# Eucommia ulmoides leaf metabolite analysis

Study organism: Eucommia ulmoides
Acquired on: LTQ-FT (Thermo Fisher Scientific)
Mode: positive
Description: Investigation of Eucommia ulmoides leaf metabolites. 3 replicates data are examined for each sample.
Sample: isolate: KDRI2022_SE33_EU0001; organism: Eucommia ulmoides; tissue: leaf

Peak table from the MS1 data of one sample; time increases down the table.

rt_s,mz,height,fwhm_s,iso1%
652,376.038,9.1e4,26,-
678,376.038,1.0e5,25,-
695,376.038,9.5e4,19,20
705,376.038,9.5e4,30,16
755,512.188,1.7e5,8,20
770,399.126,9.0e4,10,11
772,376.038,8.9e4,13,21
785,408.150,1.4e5,8,16
785,413.106,1.3e5,8,13
792,368.192,2.2e5,16,17
797,701.324,8.3e5,13,32
797,723.306,4.6e5,13,37
797,373.147,4.1e5,17,13
797,718.350,3.3e5,13,25
797,351.165,2.0e5,15,20
797,701.291,1.4e5,13,34
797,723.271,1.1e5,13,38
797,701.311,1.0e5,13,34
797,545.218,7.9e4,13,57
803,595.272,2.0e5,14,33
805,245.114,1.1e5,8,-
810,376.038,1.1e5,23,-
810,497.234,8.9e4,12,19
821,593.256,1.6e5,13,31
821,371.132,9.3e4,8,10
827,245.113,5.2e5,12,9
827,621.251,1.5e5,28,30
829,245.109,1.8e5,10,7
831,489.219,6.2e5,10,24
831,591.232,4.4e5,13,10
831,369.117,1.9e5,8,-
831,613.223,1.7e5,15,27
833,591.240,2.9e6,13,21
833,245.114,6.5e5,11,8
833,591.218,4.4e5,13,19
833,245.111,2.0e5,12,24
833,295.621,1.6e5,13,-
833,295.614,9.1e4,13,19
835,937.369,9.1e4,15,49
837,364.160,6.7e5,9,-
837,712.235,1.0e5,20,81
842,885.299,8.6e4,22,85
845,364.161,8.6e5,31,16
845,715.243,7.8e5,59,33
845,710.288,6.3e5,43,27
845,364.151,1.7e5,59,7
845,715.208,1.5e5,57,34
845,715.230,1.4e5,28,32
845,710.254,1.3e5,41,22
845,369.106,1.2e5,59,-
845,364.157,1.1e5,47,11
845,710.274,1.1e5,39,-
845,1058.362,8.9e4,20,79
845,370.119,8.8e4,16,-
845,369.112,8.2e4,59,-
847,694.265,6.2e5,53,-
849,370.119,9.4e4,24,-
851,459.165,1.6e5,28,-
853,311.113,1.4e5,26,12
872,369.116,5.1e5,61,18
874,364.162,7.6e5,8,-
874,477.176,3.1e5,48,28
876,693.261,1.6e6,53,-
876,675.250,4.9e5,53,26
876,639.229,2.1e5,48,22
876,459.165,2.0e5,18,23
876,329.123,1.4e5,12,17
878,657.240,4.5e5,51,38
878,693.229,3.4e5,51,35
878,693.248,2.3e5,49,42
878,311.113,1.6e5,18,15
878,621.219,1.6e5,48,34
878,695.267,1.3e5,53,-
878,693.277,1.1e5,42,30
878,675.220,8.7e4,49,25
882,329.124,9.1e4,6,25
888,364.161,8.8e5,10,15
888,712.235,1.1e5,10,86
888,539.171,9.0e4,10,60
888,370.119,8.5e4,12,-
888,885.299,8.0e4,10,80
894,759.233,1.6e5,19,45
894,754.278,1.1e5,19,48
894,305.122,8.9e4,9,-
896,737.251,8.1e4,21,32
899,408.150,2.7e5,11,19
899,745.220,1.6e5,11,47
901,413.106,2.9e5,14,19
901,781.241,2.2e5,11,41
901,798.268,2.2e5,11,36
901,803.223,2.2e5,11,29
901,373.113,2.0e5,12,14
901,763.230,8.4e4,9,34
901,605.156,7.9e4,9,46
903,376.038,1.3e5,72,19
905,305.121,2.4e5,12,21
906,300.165,1.9e5,8,10
906,305.114,8.2e4,8,13
940,394.171,1.2e5,13,19
941,399.126,1.4e5,9,15
